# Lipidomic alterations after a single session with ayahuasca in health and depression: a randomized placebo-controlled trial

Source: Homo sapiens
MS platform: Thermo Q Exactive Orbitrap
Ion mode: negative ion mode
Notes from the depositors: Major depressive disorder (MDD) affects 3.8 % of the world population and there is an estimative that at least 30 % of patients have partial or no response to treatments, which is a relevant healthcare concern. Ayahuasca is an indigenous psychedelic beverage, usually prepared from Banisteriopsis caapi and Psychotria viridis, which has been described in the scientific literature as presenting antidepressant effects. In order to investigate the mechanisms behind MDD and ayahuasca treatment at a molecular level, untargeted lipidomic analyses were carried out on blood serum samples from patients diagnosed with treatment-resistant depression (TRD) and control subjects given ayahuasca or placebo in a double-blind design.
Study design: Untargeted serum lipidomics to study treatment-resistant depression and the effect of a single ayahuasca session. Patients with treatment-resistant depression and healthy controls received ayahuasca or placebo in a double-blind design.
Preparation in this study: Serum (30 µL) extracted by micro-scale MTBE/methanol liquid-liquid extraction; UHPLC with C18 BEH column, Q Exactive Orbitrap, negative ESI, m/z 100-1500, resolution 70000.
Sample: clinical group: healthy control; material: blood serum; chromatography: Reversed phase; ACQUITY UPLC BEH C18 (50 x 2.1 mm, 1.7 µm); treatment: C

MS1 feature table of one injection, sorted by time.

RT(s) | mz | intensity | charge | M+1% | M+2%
777 | 411.1792 | 3.1e5 | - | - | -
777 | 508.2396 | 1.9e5 | - | - | -
777 | 397.3323 | 1.7e5 | - | - | -
777 | 255.1604 | 1.6e5 | - | - | -
777 | 245.1759 | 1.5e5 | - | - | -
777 | 230.9148 | 2.2e5 | - | - | -
777 | 482.2245 | 2.1e5 | - | - | -
777 | 397.1998 | 2.0e5 | - | - | -
777 | 264.1606 | 1.7e5 | - | - | -
777 | 337.1061 | 1.5e5 | - | - | -
778 | 173.8856 | 3.8e5 | - | - | -
778 | 381.2048 | 2.0e5 | - | - | -
779 | 277.1295 | 1.6e5 | - | - | -
779 | 421.1635 | 1.6e5 | - | - | -
779 | 200.1738 | 1.6e5 | - | - | -
780 | 485.3065 | 3.9e5 | - | - | -
780 | 335.1268 | 3.8e5 | - | - | -
780 | 381.1686 | 3.4e5 | - | - | -
780 | 519.1491 | 3.0e5 | - | - | -
780 | 293.0801 | 2.4e5 | - | - | -
780 | 311.1500 | 1.5e5 | - | - | -
780 | 343.2124 | 1.5e5 | - | - | -
780 | 455.2058 | 1.5e5 | - | - | -
780 | 451.2109 | 3.8e5 | - | - | -
780 | 259.0824 | 2.6e5 | - | - | -
780 | 182.9500 | 2.2e5 | - | - | -
780 | 401.2545 | 1.6e5 | - | - | -
780 | 453.1909 | 1.4e5 | - | - | -
780 | 146.0539 | 1.3e5 | - | - | -
781 | 409.1636 | 4.2e5 | - | - | -
781 | 311.2229 | 2.0e5 | - | - | -
781 | 179.9556 | 1.9e5 | - | - | -
781 | 377.1731 | 1.3e5 | - | - | -
782 | 323.1266 | 2.3e5 | - | - | -
782 | 214.1087 | 1.9e5 | - | - | -
782 | 409.1997 | 1.8e5 | - | - | -
782 | 165.0670 | 1.8e5 | - | - | -
783 | 197.9302 | 4.0e5 | - | - | -
783 | 351.1217 | 3.5e5 | - | - | -
783 | 146.8668 | 2.4e5 | - | - | -
783 | 373.2234 | 2.2e5 | - | - | -
783 | 407.1479 | 2.1e5 | - | - | -
783 | 261.0980 | 2.0e5 | - | - | -
783 | 339.1217 | 2.0e5 | - | - | -
783 | 323.0904 | 2.0e5 | - | - | -
783 | 643.5545 | 1.7e5 | - | - | -
783 | 415.1741 | 1.7e5 | - | - | -
783 | 323.0213 | 3.4e5 | - | - | -
783 | 241.0718 | 2.7e5 | - | - | -
783 | 341.2228 | 2.5e5 | - | - | -
783 | 303.1815 | 2.4e5 | - | - | -
783 | 144.8697 | 2.2e5 | - | - | -
783 | 619.3003 | 2.1e5 | - | - | -
783 | 200.9047 | 1.9e5 | - | - | -
783 | 299.1136 | 1.7e5 | - | - | -
783 | 486.3092 | 1.7e5 | - | - | -
784 | 375.2389 | 1.9e5 | - | - | -
784 | 449.1949 | 1.7e5 | - | - | -
784 | 395.1661 | 1.6e5 | - | - | -
785 | 209.9689 | 3.8e5 | - | - | -
785 | 489.2481 | 3.4e5 | - | - | -
785 | 294.1795 | 2.2e5 | - | - | -
785 | 429.2494 | 1.9e5 | - | - | -
785 | 536.2713 | 1.8e5 | - | - | -
785 | 283.2282 | 1.5e5 | - | - | -
785 | 167.0714 | 1.5e5 | - | - | -
785 | 496.3129 | 1.5e5 | - | - | -
785 | 173.0042 | 4.1e5 | - | - | -
785 | 175.0013 | 1.9e5 | - | - | -
785 | 439.2106 | 1.9e5 | - | - | -
785 | 356.0105 | 1.8e5 | - | - | -
785 | 321.1557 | 1.7e5 | - | - | -
785 | 487.2538 | 1.3e5 | - | - | -
786 | 593.2770 | 2.9e5 | - | - | -
786 | 503.2868 | 1.9e5 | - | - | -
787 | 470.2794 | 4.0e5 | - | - | -
787 | 269.1032 | 2.0e5 | - | - | -
787 | 333.1919 | 1.8e5 | - | - | -
787 | 199.0612 | 1.8e5 | - | - | -
787 | 206.9945 | 1.7e5 | - | - | -
788 | 618.2987 | 3.9e5 | - | - | -
788 | 116.9286 | 3.7e5 | - | - | -
788 | 139.0766 | 1.6e5 | - | - | -
788 | 125.0432 | 3.8e5 | - | - | -
788 | 187.0613 | 2.7e5 | - | - | -
788 | 247.1187 | 2.2e5 | - | - | -
788 | 401.1816 | 2.1e5 | - | - | -
788 | 667.5993 | 1.3e5 | - | - | -
789 | 359.9394 | 3.5e5 | - | - | -
789 | 130.9922 | 2.8e5 | - | - | -
789 | 517.3011 | 2.1e5 | - | - | -
790 | 399.2023 | 1.5e5 | - | - | -
790 | 141.0109 | 3.9e5 | - | - | -
790 | 405.2132 | 2.1e5 | - | - | -
791 | 243.0874 | 2.9e5 | - | - | -
791 | 547.3117 | 2.8e5 | - | - | -
791 | 241.0700 | 2.5e5 | - | - | -
791 | 473.2763 | 2.4e5 | - | - | -
791 | 159.9756 | 2.0e5 | - | - | -
791 | 420.9405 | 1.9e5 | - | - | -
791 | 199.0529 | 1.8e5 | - | - | -
791 | 256.9345 | 1.8e5 | - | - | -
791 | 200.9729 | 1.6e5 | - | - | -
792 | 414.9235 | 3.9e5 | - | - | -
792 | 305.1759 | 3.1e5 | - | - | -
792 | 334.9175 | 2.8e5 | - | - | -
792 | 228.2050 | 2.8e5 | - | - | -
792 | 117.0558 | 2.8e5 | - | - | -
792 | 207.0663 | 2.1e5 | - | - | -
792 | 141.0612 | 2.0e5 | - | - | -
792 | 285.1710 | 1.8e5 | - | - | -
792 | 367.2618 | 1.7e5 | - | - | -
792 | 311.2227 | 1.6e5 | - | - | -
793 | 213.0770 | 3.2e5 | - | - | -
793 | 338.9373 | 3.1e5 | - | - | -
793 | 100.9336 | 3.0e5 | - | - | -
793 | 277.9363 | 2.6e5 | - | - | -
793 | 250.9815 | 2.5e5 | - | - | -
793 | 425.0536 | 2.4e5 | - | - | -
793 | 325.2013 | 2.2e5 | - | - | -
793 | 487.2552 | 2.1e5 | - | - | -
793 | 519.2405 | 1.9e5 | - | - | -
793 | 135.0452 | 1.8e5 | - | - | -
793 | 340.9341 | 1.8e5 | - | - | -
793 | 531.2832 | 1.8e5 | - | - | -
793 | 141.0533 | 1.7e5 | - | - | -
793 | 233.1030 | 1.3e5 | - | - | -
793 | 468.3084 | 3.8e5 | - | - | -
793 | 224.0234 | 3.6e5 | - | - | -
793 | 354.0137 | 3.3e5 | - | - | -
793 | 444.9849 | 3.2e5 | - | - | -
793 | 225.9946 | 3.0e5 | - | - | -
793 | 194.9887 | 2.6e5 | - | - | -
793 | 522.9685 | 2.6e5 | - | - | -
793 | 327.1451 | 2.0e5 | - | - | -
793 | 937.8973 | 1.9e5 | - | - | -
794 | 332.9205 | 4.4e5 | - | - | -
794 | 493.3389 | 4.3e5 | - | - | -
794 | 260.9815 | 2.5e5 | - | - | -
794 | 225.0381 | 2.5e5 | - | - | -
794 | 479.3227 | 2.4e5 | - | - | -
794 | 523.9459 | 2.4e5 | - | - | -
794 | 297.0081 | 2.2e5 | - | - | -
794 | 591.3182 | 2.1e5 | - | - | -
794 | 526.9879 | 1.8e5 | - | - | -
794 | 244.0438 | 1.8e5 | - | - | -
794 | 487.2903 | 1.6e5 | - | - | -
794 | 126.0925 | 1.6e5 | - | - | -
795 | 239.0537 | 4.4e5 | - | - | -
795 | 365.9562 | 2.8e5 | - | - | -
795 | 169.0171 | 2.8e5 | - | - | -
795 | 203.0094 | 2.7e5 | - | - | -
795 | 709.0216 | 2.7e5 | - | - | -
795 | 307.9979 | 2.7e5 | - | - | -
795 | 551.0324 | 2.4e5 | - | - | -
795 | 150.0560 | 2.3e5 | - | - | -
795 | 145.0870 | 2.1e5 | - | - | -
795 | 443.0457 | 2.1e5 | - | - | -
796 | 287.0447 | 4.2e5 | - | - | -
796 | 441.9425 | 3.8e5 | - | - | -
796 | 282.9758 | 2.3e5 | - | - | -
796 | 418.9687 | 2.3e5 | - | - | -
796 | 543.2840 | 2.3e5 | - | - | -
796 | 250.9172 | 2.2e5 | - | - | -
796 | 241.0567 | 2.2e5 | - | - | -
796 | 385.0429 | 2.1e5 | - | - | -
796 | 452.2946 | 4.0e5 | - | - | -
796 | 424.9526 | 3.6e5 | - | - | -
796 | 274.9716 | 3.5e5 | - | - | -
796 | 615.3239 | 3.5e5 | - | - | -
796 | 385.0021 | 3.4e5 | - | - | -
796 | 602.9741 | 3.2e5 | - | - | -
796 | 547.9898 | 3.0e5 | - | - | -
796 | 101.0608 | 2.8e5 | - | - | -
796 | 196.9516 | 2.6e5 | - | - | -
796 | 199.1340 | 2.1e5 | - | - | -
796 | 429.2495 | 1.8e5 | - | - | -
796 | 393.2683 | 1.7e5 | - | - | -
796 | 264.1606 | 1.7e5 | - | - | -
796 | 357.9682 | 1.7e5 | - | - | -
797 | 440.9650 | 4.3e5 | - | - | -
797 | 306.0266 | 3.7e5 | - | - | -
797 | 832.5477 | 3.7e5 | - | - | -
797 | 390.0009 | 3.5e5 | - | - | -
797 | 303.0400 | 2.5e5 | - | - | -
797 | 257.0521 | 2.4e5 | - | - | -
797 | 155.1078 | 2.2e5 | - | - | -
797 | 455.0142 | 2.1e5 | - | - | -
797 | 396.9310 | 2.0e5 | - | - | -
798 | 388.0295 | 2.6e5 | - | - | -
798 | 286.0031 | 2.6e5 | - | - | -
798 | 483.0014 | 2.5e5 | - | - | -
798 | 742.5395 | 2.2e5 | - | - | -
798 | 242.0282 | 2.1e5 | - | - | -
798 | 364.9789 | 2.8e5 | - | - | -
798 | 416.9205 | 2.5e5 | - | - | -
798 | 141.0618 | 2.4e5 | - | - | -
798 | 232.9789 | 1.9e5 | - | - | -
799 | 541.9729 | 4.3e5 | - | - | -
799 | 373.0104 | 4.2e5 | - | - | -
